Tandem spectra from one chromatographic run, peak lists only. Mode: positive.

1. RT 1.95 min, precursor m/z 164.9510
mz,intensity
79.0539,7
80.9382,5
84.9574,48
84.9943,7
100.9326,6
103.0541,51
104.0058,6
106.0622,5
107.0507,6
108.0192,5
120.0817,100
120.9858,7
121.0884,6
122.0178,9
129.9951,9
136.9541,8

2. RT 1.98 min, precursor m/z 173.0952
mz,intensity
82.0631,6
84.9573,17
90.9015,20
92.9010,16
100.0733,9
122.0194,8
129.1026,100
130.0930,9
131.9316,14
134.9473,5
154.9576,8
156.9863,8
167.9521,7

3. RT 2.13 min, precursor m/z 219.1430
mz,intensity
84.0424,62
84.0779,100
84.9584,9
85.0266,7
95.0525,7
98.0595,10
101.9516,6
112.1123,6
115.9381,6
127.0898,9
128.0718,24
130.0523,13
131.0802,6
156.1022,26
173.0873,9
173.1335,6
194.9504,6
206.9467,8

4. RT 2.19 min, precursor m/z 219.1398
mz,intensity
84.0424,100
84.0787,52
93.0693,7
96.0430,8
98.0548,7
107.0589,6
112.1110,9
113.1217,8
119.9676,7
127.0875,28
128.0719,46
129.0721,7
130.0491,37
141.9711,7
156.0673,8
156.1017,8
177.0534,7
211.8990,10

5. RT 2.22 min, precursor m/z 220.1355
mz,intensity
84.0425,61
84.0779,100
85.0296,5
85.0474,5
90.0522,4
112.1108,8
121.0991,4
127.0076,5
127.0868,12
128.0704,33
133.0185,6
154.0021,4
156.1050,4
160.0326,3
173.0907,5
185.9584,5
198.9711,6

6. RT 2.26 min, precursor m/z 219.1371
mz,intensity
84.0430,63
84.0790,100
85.0810,10
98.0592,6
99.0622,4
100.0731,12
101.0675,5
112.1110,10
125.0038,5
127.0893,27
128.0716,41
130.0517,6
152.9554,7
156.1042,17
168.9167,5
173.0095,5
173.0944,5
201.9435,4

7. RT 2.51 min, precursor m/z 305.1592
mz,intensity
81.0675,7
85.0813,8
98.9805,7
109.0650,11
109.1046,7
112.0861,8
156.0241,9
157.0843,9
178.0856,8
203.0323,7
215.0636,8
225.0081,11
226.8963,8
240.9472,7
246.0349,9
264.0831,7
268.9869,8
305.1576,100

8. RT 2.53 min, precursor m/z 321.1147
mz,intensity
81.0506,4
82.0629,35
83.0670,9
100.0717,4
128.0705,100
130.1003,4
162.0793,5
163.1160,4
171.1114,4
187.0545,5
204.0376,4
205.9895,6
206.1370,6
221.1208,4
232.0313,4
262.8592,4
303.1456,4
319.1455,18

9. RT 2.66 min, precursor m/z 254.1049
mz,intensity
91.0527,98
92.0549,9
95.0477,8
103.0504,7
105.0666,7
109.0626,11
118.0647,13
119.0482,100
119.0788,9
120.0525,9
123.0446,38
123.0818,8
135.0672,12
136.0766,63
164.1083,14
180.0695,9
208.0996,56
209.1012,9

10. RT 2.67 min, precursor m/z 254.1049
mz,intensity
91.0529,100
95.0489,38
109.0642,11
118.0652,15
119.0499,66
120.0523,10
121.0677,13
123.0448,72
124.0447,6
135.0683,9
136.0767,53
137.0806,11
147.0446,6
151.0774,13
164.1091,10
165.0608,9
208.1001,39
209.1054,10

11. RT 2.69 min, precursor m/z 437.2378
mz,intensity
84.0811,12
129.1028,6
132.9898,6
157.1130,6
175.1276,7
189.9133,7
207.0287,6
264.9754,6
274.9862,5
282.9734,6
288.0754,6
313.9664,7
316.0750,6
322.1316,6
359.1951,6
399.7780,5
423.0536,5
437.2395,100

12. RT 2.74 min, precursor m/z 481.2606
mz,intensity
129.1045,9
187.0312,7
207.0906,6
209.1247,7
226.0381,6
240.9821,6
245.0345,7
267.0326,10
267.1141,9
267.9956,7
281.1407,7
314.0586,7
322.0123,7
327.1988,6
339.2613,11
377.8797,8
469.0900,6
481.2657,100

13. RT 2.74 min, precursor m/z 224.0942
mz,intensity
79.0525,19
91.0532,6
97.9726,5
106.0647,21
107.0483,100
108.0527,5
109.0281,14
119.0492,4
125.0594,4
132.0450,9
134.0605,24
135.0454,21
135.0804,6
136.0486,4
151.0647,21
152.0709,10
160.0405,32
178.0509,21

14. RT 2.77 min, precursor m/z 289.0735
mz,intensity
135.0443,39
139.0368,14
152.0725,100
153.0780,11
160.0384,9
163.0769,9
178.0515,15
180.1035,25
181.0480,14
218.0148,16
224.0571,19
224.0946,59
225.0084,13
229.0407,20
236.0272,19
254.0399,18
264.0578,23
282.0670,14

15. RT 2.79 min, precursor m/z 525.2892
mz,intensity
91.0639,7
111.0477,8
231.0264,7
269.0823,7
291.0479,8
297.2038,7
299.0676,6
302.0437,7
307.0157,7
342.0564,7
355.9832,7
394.9960,8
418.9978,7
422.0081,7
469.2132,7
490.8216,7
507.1830,6
525.2881,100

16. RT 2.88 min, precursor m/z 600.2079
mz,intensity
142.0878,4
190.0757,4
226.0418,29
227.0441,4
232.0580,15
244.0519,44
245.0563,6
262.0620,100
263.0658,9
280.0702,21
295.0980,10
313.1095,24
314.1085,3
413.1253,63
414.1259,16
431.1353,89
432.1384,19
433.1412,3

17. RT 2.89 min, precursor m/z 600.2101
mz,intensity
114.0544,6
226.0414,35
232.0615,24
244.0521,52
253.0574,4
262.0636,100
263.0653,10
280.0722,35
295.0987,6
313.1087,26
314.1048,4
369.1305,4
413.1236,58
414.1290,14
431.1354,80
432.1392,18
433.1466,4
435.1129,4

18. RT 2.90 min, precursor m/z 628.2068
mz,intensity
173.0518,6
210.0766,9
230.0217,4
232.0579,100
233.0576,14
272.0580,5
300.1684,4
327.1497,4
412.1251,4
419.1303,5
435.1062,6
440.0974,4
441.1211,43
442.1267,10
449.0831,7
477.5503,4
497.0261,4
625.0274,7

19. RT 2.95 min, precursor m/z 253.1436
mz,intensity
86.0925,9
91.0533,45
92.0551,9
103.0537,12
119.0481,47
119.0844,14
120.0519,9
121.0632,13
128.9866,9
135.0686,58
136.0757,100
137.0817,19
144.0467,20
158.9317,10
162.0556,75
164.1074,47
183.0162,8
253.1435,39

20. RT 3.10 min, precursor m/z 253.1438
mz,intensity
84.0827,9
84.9584,7
91.0510,8
97.0662,12
106.0717,8
115.9607,9
118.9707,8
121.0991,7
126.9821,7
132.0966,8
135.0673,7
140.9513,8
144.0463,8
162.0559,8
193.0841,10
199.0411,8
207.8891,8
253.1439,100

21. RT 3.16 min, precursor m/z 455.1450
mz,intensity
87.9755,6
129.0755,3
148.0525,3
160.0306,5
188.0318,21
192.0111,14
220.0034,67
221.0076,11
222.0049,11
234.0761,51
235.0772,13
236.0799,3
264.0796,6
266.0459,100
267.0454,10
268.0441,5
284.0224,3
381.1820,3

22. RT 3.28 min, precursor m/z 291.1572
mz,intensity
84.0425,4
84.0788,28
84.9574,3
98.0573,5
108.0396,3
112.1127,22
115.0076,4
127.0854,15
128.0713,58
129.0756,4
136.9103,4
153.0635,5
156.1031,100
157.1062,16
160.0349,3
232.1138,3
233.0889,3
278.9301,4

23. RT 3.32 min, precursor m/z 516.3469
mz,intensity
84.0799,9
110.0718,32
147.0657,9
156.0772,100
252.9578,8
283.0589,9
290.8706,9
306.9771,7
307.2452,8
308.2490,7
308.9722,8
311.1143,12
321.0856,15
347.1473,8
379.1236,8
499.3332,8
514.3503,10
516.3437,36

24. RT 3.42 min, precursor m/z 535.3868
mz,intensity
112.0885,4
133.0998,3
149.0996,4
158.0931,12
161.1281,4
175.1189,15
176.1213,5
217.0874,4
219.1803,3
283.2517,4
322.1949,3
373.9889,3
394.1734,4
407.9372,4
436.9950,4
437.2276,5
517.3691,6
535.3881,100

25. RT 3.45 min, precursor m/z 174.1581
mz,intensity
78.9900,4
84.0426,6
84.9560,6
86.0925,14
88.9483,4
90.9017,20
98.0949,4
103.1283,5
117.0551,5
122.0179,8
129.1023,100
130.0999,8
131.1108,4
131.9252,4
131.9737,4
145.0196,4

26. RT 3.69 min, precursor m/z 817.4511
mz,intensity
115.0863,23
311.0835,75
312.0859,14
313.0842,3
321.2603,5
339.2706,11
340.2736,3
453.3492,7
454.3402,3
471.3596,19
472.3622,7
489.3693,28
490.3746,12
507.3807,100
508.3839,33
509.3839,5
530.3592,3
552.3420,3

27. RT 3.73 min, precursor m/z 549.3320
mz,intensity
110.0710,14
156.0789,31
160.0488,8
175.1219,7
178.0604,10
415.2835,5
494.3350,5
506.3016,6
510.3260,4
512.3466,11
513.3525,6
524.3149,17
525.3198,7
528.3433,9
530.3597,27
531.3665,3
546.3531,20
547.3836,100

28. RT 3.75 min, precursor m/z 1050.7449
mz,intensity
521.3986,8
522.3966,4
530.3602,100
531.3619,33
532.3686,7
537.3916,12

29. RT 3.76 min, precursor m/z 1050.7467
mz,intensity
521.3987,23
522.3994,10
523.3984,3
530.3594,100
531.3625,31
532.3657,3
537.3922,11
538.3987,3
543.3799,5
544.3781,4

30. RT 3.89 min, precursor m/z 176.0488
mz,intensity
84.0781,4
84.9570,4
86.0939,15
92.9040,5
99.9680,4
103.1128,4
118.0660,4
120.0771,5
126.0390,14
128.0538,6
129.1020,100
130.0644,14
130.1053,8
132.0234,5
132.0805,12
143.0715,26
170.0633,7
174.0243,11

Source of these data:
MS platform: maXis
This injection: method: maXis Q-ToF LC-MS/MS; run type: standard; material: synthetic conjugated bile acid mixture (bile acids CA, CDCA, DCA, HDCA, UDCA, muricholic acids with amino acids)
Project: Synthetic Conjugated Bile Acid Mixtures qtof
Keywords: bile acids, synthesis, standards
MassIVE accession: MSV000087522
